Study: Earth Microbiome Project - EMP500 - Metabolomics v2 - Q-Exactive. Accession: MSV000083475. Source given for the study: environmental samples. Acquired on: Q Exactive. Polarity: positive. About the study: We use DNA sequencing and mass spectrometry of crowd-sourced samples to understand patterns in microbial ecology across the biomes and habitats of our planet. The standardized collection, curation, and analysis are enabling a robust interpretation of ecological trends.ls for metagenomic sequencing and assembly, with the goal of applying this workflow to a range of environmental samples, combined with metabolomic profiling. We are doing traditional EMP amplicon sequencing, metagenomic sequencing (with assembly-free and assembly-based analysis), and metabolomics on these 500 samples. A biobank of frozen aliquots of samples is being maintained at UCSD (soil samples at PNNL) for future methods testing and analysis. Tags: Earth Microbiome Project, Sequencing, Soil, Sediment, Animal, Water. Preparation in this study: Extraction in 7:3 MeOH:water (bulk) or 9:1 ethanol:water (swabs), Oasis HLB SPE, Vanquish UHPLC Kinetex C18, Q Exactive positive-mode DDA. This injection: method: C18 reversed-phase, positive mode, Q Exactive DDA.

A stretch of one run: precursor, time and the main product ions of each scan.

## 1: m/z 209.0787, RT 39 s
55.0184: 53, 93.0702: 41, 109.0652: 73, 121.0649: 96, 121.1013: 72, 123.0813: 44, 126.0914: 67, 135.0806: 48, 137.0239: 137, 145.8182: 39, 149.0592: 49, 177.0544: 64, 191.1186: 108, 191.1423: 72, 203.9396: 60, 209.0786: 999

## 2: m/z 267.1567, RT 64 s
69.9063: 34, 74.0603: 108, 107.0855: 39, 113.0710: 79, 166.0862: 78, 197.0121: 124, 267.1567: 999

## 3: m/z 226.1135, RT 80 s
67.0540: 45, 72.0456: 55, 100.0506: 110, 109.1014: 70, 159.1401: 66, 208.1026: 78, 226.1129: 999

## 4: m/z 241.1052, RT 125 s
78.0886: 50, 95.0492: 73, 98.9341: 52, 99.0440: 155, 139.0753: 62, 165.0906: 74, 181.0854: 141, 223.0950: 133, 223.1300: 56, 241.1051: 999

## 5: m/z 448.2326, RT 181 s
105.0699: 52, 135.0803: 999, 164.1070: 111, 448.2326: 346

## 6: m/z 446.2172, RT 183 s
105.0698: 53, 135.0803: 999, 164.1069: 148, 446.2168: 240

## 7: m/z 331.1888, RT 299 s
67.0546: 55, 81.0699: 94, 93.0698: 76, 95.0488: 44, 95.0853: 105, 97.0647: 70, 105.0695: 62, 107.0858: 108, 109.1010: 93, 119.0854: 111, 121.1011: 79, 133.1011: 69, 135.0805: 49, 145.1010: 61, 149.0963: 66, 151.0751: 97, 151.1115: 59, 157.1012: 44, 159.1167: 75, 161.0957: 54, 173.1328: 53, 331.1879: 999

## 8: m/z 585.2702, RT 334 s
79.0543: 55, 81.0700: 57, 89.0596: 103, 93.0700: 55, 95.0493: 44, 97.1014: 65, 105.0697: 41, 107.0854: 76, 109.1013: 68, 119.0854: 72, 121.1012: 41, 133.0856: 52, 145.1012: 97, 153.8174: 38, 178.0502: 65, 233.1163: 44, 245.1667: 50, 271.1435: 139, 371.2589: 44, 377.2239: 97, 512.2384: 59, 585.2696: 999

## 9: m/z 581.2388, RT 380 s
81.0701: 105, 83.0493: 55, 93.0699: 53, 95.0492: 66, 95.0854: 104, 107.0855: 90, 109.1009: 90, 119.0856: 115, 121.1010: 164, 131.0857: 109, 133.1010: 149, 145.1013: 104, 147.1166: 59, 157.1017: 68, 163.1119: 90, 171.1173: 97, 197.1335: 56, 209.1342: 53, 268.1429: 55, 269.1859: 54, 508.2088: 117, 581.2397: 999

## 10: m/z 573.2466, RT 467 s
59.0495: 160, 81.0698: 61, 88.9180: 49, 91.8701: 70, 95.0855: 76, 117.0920: 56, 121.1009: 71, 211.1474: 57, 276.8006: 65, 300.2453: 73, 349.9635: 64, 573.2476: 999

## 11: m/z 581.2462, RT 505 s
95.0858: 361, 119.0859: 480, 170.1880: 351, 194.8827: 374, 224.1884: 400, 247.1341: 473, 249.7799: 385, 313.2728: 395, 459.0669: 424, 550.2578: 999, 553.2766: 567, 563.2383: 515

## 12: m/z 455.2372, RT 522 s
86.0940: 42, 95.0854: 93, 133.0235: 645, 387.2484: 999

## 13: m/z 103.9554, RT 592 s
62.9295: 999, 74.9254: 39, 75.3603: 48, 75.5163: 44, 77.2467: 46

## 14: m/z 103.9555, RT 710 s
58.0656: 26, 60.0812: 200, 62.9294: 999

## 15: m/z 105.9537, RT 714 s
60.9868: 46, 64.9276: 711, 78.9972: 145, 97.0076: 999, 99.0032: 114

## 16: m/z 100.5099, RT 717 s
57.9352: 315, 58.9431: 121, 59.0608: 60, 59.9307: 999, 72.9374: 152, 75.9455: 155, 89.0019: 252, 90.9476: 80, 93.9559: 110, 98.0072: 131, 98.9612: 23

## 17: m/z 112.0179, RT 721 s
70.9421: 999, 71.9405: 35, 88.0043: 22, 88.9524: 569, 89.0019: 214, 98.0072: 115, 106.9629: 133

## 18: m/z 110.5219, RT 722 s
72.9373: 78, 77.9989: 169, 87.0040: 999, 88.0041: 122, 90.9476: 59, 96.0092: 67, 97.0094: 47, 108.9582: 25

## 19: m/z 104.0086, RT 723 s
60.9869: 63, 62.9294: 395, 78.9972: 161, 97.0076: 999, 99.0033: 64

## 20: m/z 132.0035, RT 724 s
62.9294: 316, 72.9374: 999, 73.0286: 47, 88.0043: 234, 89.0020: 95, 90.9033: 318, 90.9477: 641, 97.0092: 171, 98.0073: 58, 99.0033: 280, 100.0242: 27, 108.9137: 38, 108.9583: 166, 113.9637: 643, 115.9639: 45, 117.9595: 23, 121.9661: 263, 122.0192: 558, 126.9242: 25

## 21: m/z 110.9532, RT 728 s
51.9405: 62, 67.9352: 82, 69.9337: 194, 69.9431: 35, 70.9421: 134, 72.9374: 55, 77.9990: 49, 78.9989: 21, 87.0041: 561, 88.0042: 999, 88.9523: 89, 90.9477: 42, 96.0093: 72, 97.0095: 630, 99.0129: 35, 106.0149: 26, 106.9630: 21

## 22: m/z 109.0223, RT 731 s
51.9405: 31, 67.0545: 23, 67.9352: 999, 68.9354: 26, 68.9430: 51, 72.9374: 64, 85.9455: 49, 86.0065: 101, 87.0041: 159, 90.9477: 42, 103.9559: 26

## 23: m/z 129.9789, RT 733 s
70.9421: 123, 71.9296: 65, 72.9375: 23, 77.9989: 90, 78.9973: 21, 86.0063: 39, 87.0041: 999, 88.9525: 190, 89.9399: 58, 96.0092: 99, 97.0076: 249, 106.9628: 40, 107.9505: 91, 111.9684: 88, 113.9636: 253, 120.0236: 61, 125.9611: 112, 129.9788: 52

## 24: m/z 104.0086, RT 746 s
58.0656: 67, 60.9868: 71, 62.9294: 57, 78.9972: 176, 97.0076: 999, 99.0033: 73
